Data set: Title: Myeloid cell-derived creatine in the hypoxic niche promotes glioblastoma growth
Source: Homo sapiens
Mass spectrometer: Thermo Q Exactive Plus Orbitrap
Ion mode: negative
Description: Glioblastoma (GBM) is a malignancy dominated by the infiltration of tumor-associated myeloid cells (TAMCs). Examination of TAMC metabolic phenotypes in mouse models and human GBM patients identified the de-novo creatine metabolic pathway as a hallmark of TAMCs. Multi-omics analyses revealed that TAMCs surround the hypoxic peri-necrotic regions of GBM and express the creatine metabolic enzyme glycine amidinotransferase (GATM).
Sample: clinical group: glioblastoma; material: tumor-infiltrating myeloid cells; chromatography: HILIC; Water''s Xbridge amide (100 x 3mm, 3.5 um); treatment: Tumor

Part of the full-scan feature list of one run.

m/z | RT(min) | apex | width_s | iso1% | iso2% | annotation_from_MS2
60.017 | 5.98 | 3.9e6 | 31 | 1 | - |
89.025 | 5.98 | 2.7e6 | 14 | - | - |
88.041 | 5.98 | 2.1e6 | 14 | - | - |
120.038 | 5.98 | 1.3e6 | 8 | - | - |
116.072 | 5.98 | 1.1e6 | 8 | - | - |
92.035 | 6.01 | 1.4e6 | 10 | - | - |
226.996 | 6.01 | 1.2e6 | 18 | 7 | 32 |
114.056 | 6.01 | 1.1e6 | 18 | - | - |
208.986 | 6.01 | 4.4e5 | 18 | 8 | 32 |
131.035 | 6.01 | 1.9e5 | 18 | - | - |
173.009 | 6.01 | 1.8e5 | 16 | - | - |
84.009 | 6.05 | 3.5e5 | 20 | - | - |
116.072 | 6.08 | 1.2e6 | 8 | - | - | C5H10NO2-
83.025 | 6.08 | 8.5e5 | 16 | - | - |
96.970 | 6.08 | 6.3e5 | 22 | - | - |
128.035 | 6.18 | 7.2e5 | 10 | - | - |
74.025 | 6.18 | 4.3e5 | 260 | - | - |
119.031 | 6.21 | 2.1e5 | 26 | - | - |
88.041 | 6.25 | 2.3e6 | 18 | 4 | - |
130.087 | 6.25 | 1.7e6 | 12 | - | - | C6H12NO2-
61.018 | 6.28 | 2.3e6 | 72 | - | - |
92.035 | 6.28 | 1.6e6 | 16 | - | - |
120.038 | 6.34 | 1.3e6 | 10 | 2 | - |
116.072 | 6.34 | 1.3e6 | 33 | - | - | C5H10NO2-
201.026 | 6.34 | 7.3e5 | 83 | - | - |
119.017 | 6.34 | 2.2e5 | 56 | - | - |
117.056 | 6.34 | 1.6e5 | 16 | - | - |
114.056 | 6.37 | 1.2e6 | 37 | - | - |
137.036 | 6.37 | 2.2e5 | 13 | - | - |
60.017 | 6.41 | 3.6e6 | 12 | - | - |
89.025 | 6.41 | 3.2e6 | 26 | - | - |
96.970 | 6.41 | 1.1e6 | 20 | - | - |
128.035 | 6.44 | 7.1e5 | 19 | - | - |
60.017 | 6.50 | 3.9e6 | 25 | - | - |
217.003 | 6.50 | 1.7e6 | 74 | 7 | - |
119.031 | 6.50 | 2.0e5 | 23 | - | - |
130.087 | 6.53 | 1.7e6 | 27 | - | - | C6H12NO2-
96.970 | 6.57 | 2.3e6 | 19 | - | - |
98.967 | 6.57 | 7.1e5 | 15 | - | - |
165.019 | 6.57 | 5.1e5 | 53 | - | - |
88.041 | 6.60 | 2.4e6 | 39 | - | - |
134.895 | 6.60 | 1.6e6 | 8 | - | - |
120.038 | 6.60 | 1.4e6 | 41 | - | - |
173.004 | 6.60 | 8.1e5 | 8 | - | - |
136.892 | 6.60 | 4.8e5 | 8 | - | - |
94.990 | 6.60 | 4.1e5 | 10 | - | - |
210.932 | 6.60 | 3.0e5 | 14 | - | - |
175.001 | 6.60 | 2.4e5 | 10 | - | - |
135.895 | 6.60 | 1.7e5 | 8 | - | - |
92.928 | 6.63 | 1.3e6 | 8 | - | - |
108.902 | 6.70 | 2.0e6 | 26 | - | - |
110.899 | 6.70 | 1.4e6 | 26 | - | - |
70.946 | 6.70 | 5.0e5 | 8 | - | - |
168.914 | 6.70 | 1.7e5 | 31 | - | - |
112.896 | 6.73 | 2.0e5 | 26 | - | - |
94.991 | 6.76 | 6.4e6 | 10 | - | - |
92.035 | 6.76 | 1.9e6 | 23 | - | - |
72.943 | 6.76 | 8.9e5 | 8 | - | - |
129.039 | 6.79 | 2.9e5 | 8 | - | - |
354.986 | 6.83 | 2.1e5 | 10 | - | - |
356.983 | 6.83 | 1.8e5 | 10 | - | - |
94.991 | 6.86 | 7.8e6 | 10 | 2 | 39 |
70.946 | 6.86 | 1.8e6 | 12 | - | - |
72.943 | 6.86 | 1.2e6 | 6 | - | - |
140.976 | 6.86 | 8.8e5 | 12 | - | - |
87.973 | 6.86 | 8.3e5 | 12 | - | - |
142.973 | 6.86 | 7.8e5 | 12 | - | - |
195.976 | 6.86 | 5.8e5 | 12 | - | - |
89.970 | 6.86 | 5.6e5 | 12 | - | - |
193.979 | 6.86 | 4.1e5 | 12 | - | - |
164.012 | 6.86 | 4.0e5 | 8 | - | - |
80.975 | 6.86 | 3.6e5 | 14 | - | - |
125.946 | 6.86 | 2.8e5 | 12 | - | - |
123.949 | 6.86 | 2.6e5 | 12 | - | - |
144.970 | 6.86 | 2.5e5 | 12 | - | - |
197.973 | 6.86 | 2.3e5 | 12 | - | - |
125.001 | 6.86 | 2.1e5 | 12 | - | - |
74.940 | 6.86 | 2.0e5 | 12 | - | - |
409.987 | 6.86 | 1.9e5 | 10 | 42 | 42 |
330.482 | 6.86 | 1.8e5 | 8 | - | - |
301.983 | 6.86 | 1.8e5 | 10 | - | - |
355.985 | 6.86 | 1.8e5 | 12 | - | - |
329.483 | 6.86 | 1.7e5 | 10 | - | - |
462.990 | 6.86 | 1.7e5 | 10 | - | - |
106.923 | 6.86 | 1.6e5 | 12 | - | - |
248.979 | 6.86 | 1.6e5 | 10 | - | - |
128.035 | 6.89 | 1.0e7 | 12 | 5 | 2 |
117.019 | 6.89 | 6.7e5 | 16 | 9 | - | C4H5O4-
116.035 | 6.89 | 5.0e5 | 24 | 6 | - |
142.051 | 6.89 | 4.7e5 | 24 | 7 | - |
144.870 | 6.89 | 4.1e5 | 24 | - | - |
146.867 | 6.89 | 4.1e5 | 24 | - | - |
144.030 | 6.89 | 2.1e5 | 14 | - | - |
89.025 | 6.93 | 5.8e6 | 8 | - | - |
92.035 | 6.93 | 2.9e6 | 10 | - | - |
92.928 | 6.93 | 1.4e6 | 18 | - | - |
87.009 | 6.93 | 4.9e5 | 75 | - | - |
144.067 | 6.93 | 2.8e5 | 166 | - | - |
130.051 | 6.93 | 2.1e5 | 61 | - | - | C5H8NO3-
96.922 | 6.93 | 1.7e5 | 31 | - | - |
96.970 | 6.96 | 1.8e6 | 12 | - | - |
94.925 | 6.96 | 9.5e5 | 31 | - | - |
132.946 | 6.96 | 7.5e5 | 28 | - | - |
192.959 | 6.96 | 2.9e5 | 22 | - | - |
101.024 | 6.96 | 2.8e5 | 207 | - | - | C4H5O3-
118.970 | 6.96 | 2.7e5 | 34 | - | - |
134.943 | 6.96 | 2.4e5 | 30 | - | - |
128.892 | 6.99 | 9.6e5 | 14 | 16 | - |
74.025 | 6.99 | 5.4e5 | 109 | - | - |
155.911 | 7.03 | 1.2e6 | 8 | 13 | 76 |
134.895 | 7.03 | 1.2e6 | 12 | - | - |
182.930 | 7.03 | 4.3e5 | 6 | - | - |
136.892 | 7.03 | 4.0e5 | 16 | - | - |
119.031 | 7.03 | 2.0e5 | 24 | - | - |
159.905 | 7.03 | 1.9e5 | 6 | - | - |
60.017 | 7.06 | 3.3e6 | 14 | - | - |
120.038 | 7.06 | 1.3e6 | 10 | - | - |
130.957 | 7.06 | 1.0e6 | 35 | - | - |
173.004 | 7.06 | 8.1e5 | 12 | 3 | 36 |
132.954 | 7.06 | 3.8e5 | 16 | - | - |
96.970 | 7.09 | 3.2e6 | 14 | 1 | 38 |
92.035 | 7.09 | 2.8e6 | 55 | - | - |
208.935 | 7.13 | 1.0e6 | 18 | - | - |
210.932 | 7.13 | 4.3e5 | 18 | - | - |
90.028 | 7.13 | 2.3e5 | 43 | - | - |
88.041 | 7.25 | 2.8e6 | 51 | - | - |
120.038 | 7.25 | 1.3e6 | 23 | 2 | - |
60.017 | 7.29 | 3.6e6 | 16 | - | - |
103.040 | 7.29 | 1.8e5 | 10 | - | - | C4H7O3-
89.025 | 7.32 | 8.8e6 | 8 | 3 | 1 |
130.087 | 7.35 | 1.8e6 | 30 | - | - | C6H12NO2-
114.056 | 7.39 | 1.4e6 | 41 | - | - |
134.047 | 7.39 | 6.9e5 | 57 | - | - | C5H4N5-
127.001 | 7.42 | 1.3e6 | 8 | 4 | - |
142.975 | 7.45 | 1.3e6 | 12 | 3 | 8 |
202.988 | 7.45 | 3.0e5 | 14 | - | - |
112.986 | 7.45 | 2.9e5 | 96 | - | - |
165.019 | 7.48 | 7.0e6 | 8 | 8 | - |
105.019 | 7.48 | 2.7e6 | 12 | 3 | - |
96.970 | 7.48 | 1.6e6 | 10 | - | - |
121.029 | 7.48 | 1.1e6 | 12 | 7 | - |
91.004 | 7.48 | 3.9e5 | 10 | - | - |
140.986 | 7.48 | 1.7e5 | 12 | - | - |
89.025 | 7.61 | 5.3e6 | 16 | - | - |
120.038 | 7.61 | 1.2e6 | 16 | - | - |
83.025 | 7.68 | 5.9e5 | 61 | 4 | - |
111.020 | 7.68 | 5.5e5 | 283 | - | - |
119.031 | 7.68 | 2.4e5 | 53 | - | - |
217.003 | 7.71 | 2.5e6 | 114 | 6 | - |
60.017 | 7.74 | 3.5e6 | 8 | - | - |
201.026 | 7.78 | 7.8e5 | 104 | - | - |
60.017 | 7.81 | 3.7e6 | 16 | - | - |
112.052 | 7.81 | 8.6e5 | 37 | - | - |
96.970 | 7.88 | 1.6e6 | 25 | - | - |
119.035 | 7.91 | 3.0e7 | 35 | - | - |
89.025 | 7.91 | 5.6e6 | 19 | - | - |
116.072 | 7.91 | 1.3e6 | 14 | - | - |
75.009 | 7.91 | 3.8e5 | 195 | - | - |
223.020 | 7.91 | 1.9e5 | 93 | - | - |
88.041 | 7.97 | 2.5e6 | 8 | - | - |
134.047 | 7.97 | 6.3e5 | 132 | - | - | C5H4N5-
60.017 | 8.04 | 3.7e6 | 14 | 2 | - |
61.018 | 8.04 | 2.1e6 | 14 | - | - |
116.072 | 8.04 | 1.2e6 | 16 | - | - |
119.031 | 8.04 | 2.4e5 | 41 | - | - |
130.087 | 8.07 | 1.9e6 | 23 | - | - | C6H12NO2-
114.056 | 8.10 | 1.3e6 | 14 | - | - |
130.051 | 8.17 | 1.6e5 | 39 | - | - | C5H8NO3-
96.970 | 8.20 | 1.7e6 | 23 | - | - |
74.025 | 8.20 | 5.0e5 | 12 | - | - |
120.038 | 8.23 | 1.4e6 | 20 | - | - |
112.052 | 8.27 | 8.3e5 | 29 | - | - |
119.031 | 8.27 | 2.2e5 | 37 | - | - |
83.025 | 8.30 | 5.2e5 | 136 | - | - |
128.035 | 8.33 | 1.2e6 | 59 | - | - |
114.056 | 8.43 | 1.4e6 | 34 | - | - |
116.072 | 8.43 | 1.3e6 | 22 | - | - | C5H10NO2-
165.019 | 8.46 | 1.1e6 | 91 | 9 | - |
60.017 | 8.53 | 3.7e6 | 28 | - | - |
89.025 | 8.56 | 5.2e6 | 26 | - | - |
124.007 | 8.56 | 6.9e5 | 10 | - | - | C2H7NO3S [M-H]-
74.025 | 8.56 | 5.2e5 | 40 | - | - |
119.031 | 8.56 | 2.3e5 | 24 | - | - |
112.052 | 8.60 | 7.9e5 | 12 | - | - |
217.049 | 8.63 | 1.4e6 | 10 | 8 | 30 |
181.072 | 8.63 | 5.2e5 | 12 | - | - |
61.018 | 8.66 | 1.9e6 | 10 | - | - |
60.017 | 8.69 | 3.5e6 | 6 | - | - |
130.087 | 8.73 | 1.9e6 | 48 | - | - | C6H12NO2-
120.038 | 8.73 | 1.4e6 | 42 | - | - |
119.039 | 8.73 | 2.2e5 | 75 | - | - |
114.056 | 8.76 | 1.3e6 | 14 | - | - |
112.052 | 8.86 | 8.4e5 | 20 | - | - |
128.035 | 8.93 | 1.1e6 | 66 | - | - |
119.031 | 8.93 | 2.1e5 | 26 | - | - |
119.040 | 8.93 | 1.8e5 | 22 | - | - |
96.970 | 8.99 | 1.8e6 | 20 | - | - |
61.988 | 8.99 | 5.5e5 | 91 | - | - |
114.056 | 9.03 | 1.3e6 | 18 | - | - |
103.004 | 9.06 | 5.3e5 | 12 | - | - |
132.868 | 9.06 | 1.6e5 | 28 | - | - |
61.018 | 9.09 | 2.3e6 | 72 | 3 | - |
89.025 | 9.13 | 4.7e6 | 32 | - | - |
60.017 | 9.13 | 3.7e6 | 28 | - | - |
112.052 | 9.13 | 7.7e5 | 6 | - | - |
96.970 | 9.16 | 1.6e6 | 12 | - | - |
119.035 | 9.36 | 3.1e7 | 145 | 4 | - |
60.017 | 9.36 | 3.8e6 | 48 | - | - |
88.041 | 9.36 | 2.5e6 | 54 | - | - |
96.970 | 9.36 | 1.8e6 | 14 | - | - |
114.056 | 9.36 | 1.3e6 | 12 | - | - |
74.025 | 9.36 | 4.9e5 | 38 | - | - |
130.087 | 9.39 | 1.8e6 | 24 | - | - | C6H12NO2-
116.072 | 9.39 | 1.3e6 | 70 | - | - | C5H10NO2-
112.052 | 9.42 | 8.5e5 | 38 | - | - |
96.970 | 9.62 | 1.7e6 | 16 | - | - |
94.981 | 9.66 | 1.9e5 | 97 | - | - |
88.041 | 9.69 | 2.4e6 | 34 | - | - |
128.035 | 9.69 | 9.1e5 | 30 | - | - |
130.087 | 9.72 | 1.8e6 | 10 | - | - | C6H12NO2-
112.052 | 9.72 | 8.7e5 | 36 | - | - |
103.004 | 9.72 | 2.8e5 | 10 | - | - |
92.035 | 9.76 | 2.4e6 | 32 | - | - |
118.051 | 9.79 | 3.1e5 | 46 | - | - | C4H8NO3-
156.983 | 9.79 | 1.8e5 | 20 | - | - |
114.056 | 9.82 | 1.3e6 | 97 | - | - | C5H8NO2-
61.018 | 9.85 | 2.2e6 | 14 | - | - |
132.946 | 9.89 | 7.8e5 | 24 | - | - |
352.945 | 9.89 | 7.6e5 | 10 | 9 | 24 |
156.986 | 9.89 | 2.4e5 | 14 | - | - |
156.991 | 9.92 | 5.4e7 | 18 | 4 | 7 |
254.968 | 9.92 | 1.8e6 | 14 | 8 | 14 |
142.975 | 9.92 | 7.0e5 | 18 | 4 | 11 |
310.934 | 9.92 | 2.8e5 | 14 | - | - |
134.943 | 9.92 | 2.6e5 | 20 | - | - |
294.903 | 9.92 | 1.6e5 | 16 | - | - |
120.038 | 9.95 | 1.3e6 | 58 | - | - |
158.970 | 9.95 | 1.9e5 | 18 | - | - |
119.031 | 10.05 | 1.8e5 | 18 | - | - |
96.970 | 10.08 | 1.1e6 | 8 | - | - |
165.019 | 10.08 | 4.8e5 | 10 | - | - |
98.967 | 10.08 | 3.3e5 | 10 | - | - |
92.035 | 10.18 | 2.1e6 | 42 | - | - |
172.958 | 10.18 | 2.5e5 | 87 | - | - |
179.038 | 10.25 | 3.2e6 | 36 | - | - |
116.972 | 10.25 | 2.4e6 | 42 | - | - |
119.017 | 10.25 | 1.4e6 | 38 | - | - |
265.075 | 10.25 | 3.7e5 | 38 | - | - |
360.990 | 10.27 | 2.0e5 | 7 | - | - |
143.992 | 10.27 | 2.0e5 | 9 | - | - |
60.017 | 10.31 | 4.2e6 | 38 | - | - |
130.087 | 10.31 | 2.4e6 | 77 | 13 | - | C6H12NO2-
118.970 | 10.31 | 9.7e5 | 38 | - | - |
164.072 | 10.31 | 2.4e5 | 14 | - | - | C9H11NO2 [M-H]-
141.007 | 10.34 | 7.1e5 | 26 | - | - |
283.264 | 10.34 | 4.1e5 | 15 | - | - |
141.031 | 10.34 | 3.6e5 | 32 | - | - |
239.077 | 10.34 | 1.6e5 | 15 | - | - |
142.023 | 10.37 | 5.3e5 | 32 | - | - |
140.959 | 10.37 | 5.2e5 | 9 | - | - |
709.984 | 10.37 | 4.4e5 | 25 | - | - |
526.988 | 10.37 | 2.6e5 | 7 | - | - |
69.009 | 10.37 | 1.8e5 | 36 | - | - |
141.011 | 10.40 | 4.3e6 | 14 | - | - |
141.009 | 10.40 | 1.7e6 | 14 | - | - |
122.022 | 10.40 | 8.0e5 | 48 | - | - |
141.037 | 10.40 | 6.5e5 | 26 | - | - |
346.019 | 10.40 | 6.4e5 | 30 | - | - |
198.976 | 10.40 | 6.3e5 | 30 | - | - |
82.003 | 10.40 | 4.1e5 | 29 | - | - |
364.979 | 10.40 | 3.1e5 | 12 | - | - |
141.061 | 10.42 | 1.9e6 | 7 | - | - |
140.972 | 10.42 | 1.6e6 | 16 | - | - |
134.047 | 10.45 | 7.5e5 | 185 | - | - | C5H4N5-
616.500 | 10.45 | 4.2e5 | 25 | - | - |
739.505 | 10.45 | 4.1e5 | 25 | - | - |
143.024 | 10.45 | 4.1e5 | 27 | - | - |
197.049 | 10.45 | 3.7e5 | 34 | - | - |
223.110 | 10.45 | 3.2e5 | 25 | - | - |
141.001 | 10.45 | 2.9e5 | 16 | - | - |
509.022 | 10.48 | 1.6e6 | 29 | - | - |
492.991 | 10.48 | 1.5e6 | 28 | - | - |
373.011 | 10.48 | 8.7e5 | 28 | - | - |
140.957 | 10.48 | 7.5e5 | 27 | - | - |
280.979 | 10.48 | 7.4e5 | 32 | - | - |
780.007 | 10.48 | 6.9e5 | 19 | - | - |
305.041 | 10.48 | 4.9e5 | 16 | - | - |
537.016 | 10.48 | 4.1e5 | 21 | - | - |
563.014 | 10.48 | 4.0e5 | 17 | - | - |
264.016 | 10.48 | 3.6e5 | 25 | - | - |
124.002 | 10.48 | 3.0e5 | 18 | - | - |
223.372 | 10.48 | 2.9e5 | 17 | - | - |
141.012 | 10.51 | 4.1e6 | 18 | - | - |
821.008 | 10.51 | 1.7e6 | 21 | - | - |
615.998 | 10.51 | 1.3e6 | 23 | - | - |
128.035 | 10.51 | 1.2e6 | 62 | - | - |
533.991 | 10.51 | 9.1e5 | 21 | - | - |
140.842 | 10.51 | 8.5e5 | 30 | - | - |
141.035 | 10.51 | 7.0e5 | 18 | - | - |
140.997 | 10.51 | 7.0e5 | 25 | - | - |
575.496 | 10.51 | 4.5e5 | 27 | - | - |
141.023 | 10.54 | 4.9e6 | 30 | - | - |
140.973 | 10.54 | 2.2e6 | 16 | - | - |
141.194 | 10.54 | 1.8e6 | 21 | - | - |
698.002 | 10.54 | 1.2e6 | 16 | - | - |
627.978 | 10.54 | 3.9e5 | 28 | - | - |
635.994 | 10.54 | 3.0e5 | 14 | - | - |
604.517 | 10.54 | 2.6e5 | 14 | - | - |
222.667 | 10.54 | 2.3e5 | 12 | - | - |
79.452 | 10.54 | 1.9e5 | 16 | - | - |
140.839 | 10.57 | 1.2e6 | 12 | - | - |
141.026 | 10.57 | 1.0e6 | 30 | - | - |
362.982 | 10.57 | 6.3e5 | 32 | - | - |
141.004 | 10.57 | 4.6e5 | 30 | - | - |
591.026 | 10.57 | 4.5e5 | 25 | - | - |
469.030 | 10.60 | 3.2e7 | 23 | 13 | 3 |
633.038 | 10.60 | 9.4e6 | 23 | 22 | 5 |
127.001 | 10.60 | 6.4e6 | 32 | 5 | - |
209.004 | 10.60 | 1.5e6 | 28 | - | - |
553.011 | 10.60 | 8.1e5 | 29 | - | - |
140.998 | 10.60 | 6.1e5 | 32 | - | - |
305.009 | 10.60 | 6.1e5 | 9 | - | - |
862.010 | 10.60 | 6.1e5 | 8 | - | - |
832.987 | 10.60 | 5.3e5 | 14 | - | - |
61.228 | 10.60 | 5.2e5 | 21 | - | - |
170.044 | 10.60 | 4.4e5 | 27 | - | - |
283.264 | 10.60 | 4.0e5 | 12 | - | - |
444.985 | 10.60 | 3.5e5 | 34 | - | - |
70.340 | 10.60 | 3.3e5 | 17 | - | - |
222.930 | 10.60 | 3.1e5 | 30 | - | - |
70.339 | 10.60 | 2.7e5 | 19 | - | - |
141.017 | 10.63 | 6.7e8 | 32 | 4 | 1 |
223.020 | 10.63 | 1.4e8 | 27 | 7 | 1 |
305.023 | 10.63 | 1.0e8 | 25 | 9 | 2 |
387.027 | 10.63 | 6.1e7 | 23 | 11 | 2 |
551.032 | 10.63 | 1.7e7 | 23 | 17 | 5 |
715.043 | 10.63 | 6.0e6 | 21 | 22 | - |
263.013 | 10.63 | 4.1e6 | 32 | - | - |
797.047 | 10.63 | 2.4e6 | 19 | 21 | - |
291.007 | 10.63 | 1.5e6 | 25 | - | - |
686.022 | 10.63 | 1.1e6 | 21 | 44 | - |
645.019 | 10.63 | 8.6e5 | 14 | - | - |
879.051 | 10.63 | 7.7e5 | 18 | 39 | - |
809.027 | 10.63 | 7.3e5 | 14 | - | - |
567.008 | 10.63 | 5.5e5 | 28 | - | - |
635.017 | 10.63 | 5.3e5 | 16 | - | - |
750.986 | 10.63 | 4.8e5 | 23 | - | - |
657.501 | 10.63 | 4.7e5 | 14 | 90 | - |
471.009 | 10.63 | 3.3e5 | 25 | - | - |
174.038 | 10.63 | 3.3e5 | 30 | - | - |
493.994 | 10.63 | 2.9e5 | 23 | - | - |
76.258 | 10.63 | 2.6e5 | 25 | - | - |
345.016 | 10.66 | 4.4e6 | 30 | - | - |
656.999 | 10.66 | 2.9e6 | 21 | 14 | - |
574.995 | 10.66 | 2.7e6 | 25 | - | - |
427.019 | 10.66 | 2.6e6 | 29 | 14 | - |
181.010 | 10.66 | 2.2e6 | 36 | - | - |
739.003 | 10.66 | 2.2e6 | 23 | 24 | - |
141.024 | 10.66 | 1.9e6 | 30 | - | - |
320.997 | 10.66 | 1.6e6 | 11 | - | - |
410.988 | 10.66 | 1.5e6 | 29 | - | - |
727.023 | 10.66 | 1.0e6 | 17 | - | - |
768.027 | 10.66 | 9.7e5 | 16 | - | - |
604.015 | 10.66 | 9.1e5 | 19 | - | - |
141.076 | 10.66 | 8.0e5 | 30 | - | - |
238.994 | 10.66 | 7.5e5 | 16 | - | - |
127.997 | 10.66 | 6.7e5 | 30 | - | - |
171.028 | 10.66 | 6.1e5 | 28 | - | - |
756.046 | 10.66 | 5.7e5 | 10 | - | - |
141.029 | 10.66 | 4.8e5 | 30 | - | - |
61.227 | 10.66 | 3.2e5 | 25 | - | - |
403.001 | 10.68 | 1.1e6 | 34 | - | - |
485.003 | 10.68 | 8.8e5 | 18 | - | - |
328.984 | 10.68 | 3.7e5 | 36 | - | - |
141.798 | 10.68 | 2.6e5 | 7 | - | - |
99.006 | 10.72 | 2.0e6 | 40 | - | - |
116.072 | 10.72 | 1.4e6 | 58 | - | - | C5H10NO2-
246.981 | 10.75 | 3.9e5 | 20 | - | - |
328.059 | 10.75 | 3.8e5 | 12 | - | - |
142.996 | 10.75 | 3.6e5 | 60 | - | - |
146.046 | 10.75 | 3.1e5 | 8 | - | - |
196.994 | 10.75 | 1.9e5 | 12 | - | - |
352.997 | 10.78 | 9.2e5 | 10 | 13 | 58 |
306.077 | 10.78 | 9.1e5 | 16 | 13 | - |
112.052 | 10.78 | 8.4e5 | 54 | - | - |
172.958 | 10.78 | 4.1e5 | 12 | - | - |
374.979 | 10.78 | 3.8e5 | 8 | - | - |
376.976 | 10.78 | 2.0e5 | 8 | - | - |
173.004 | 10.78 | 1.9e5 | 8 | - | - |
250.982 | 10.78 | 1.7e5 | 6 | - | - |
130.957 | 10.78 | 1.7e5 | 8 | - | - |
210.932 | 10.78 | 1.6e5 | 8 | - | - |
60.017 | 10.81 | 3.8e6 | 12 | - | - |
89.025 | 10.81 | 3.7e6 | 12 | - | - |
83.025 | 10.81 | 7.1e5 | 16 | - | - |
356.993 | 10.81 | 3.0e5 | 10 | - | - |
96.970 | 10.88 | 9.7e5 | 10 | - | - |
141.063 | 10.88 | 1.6e5 | 22 | - | - |
60.017 | 10.91 | 3.2e6 | 8 | - | - |
120.038 | 10.91 | 1.4e6 | 8 | - | - |
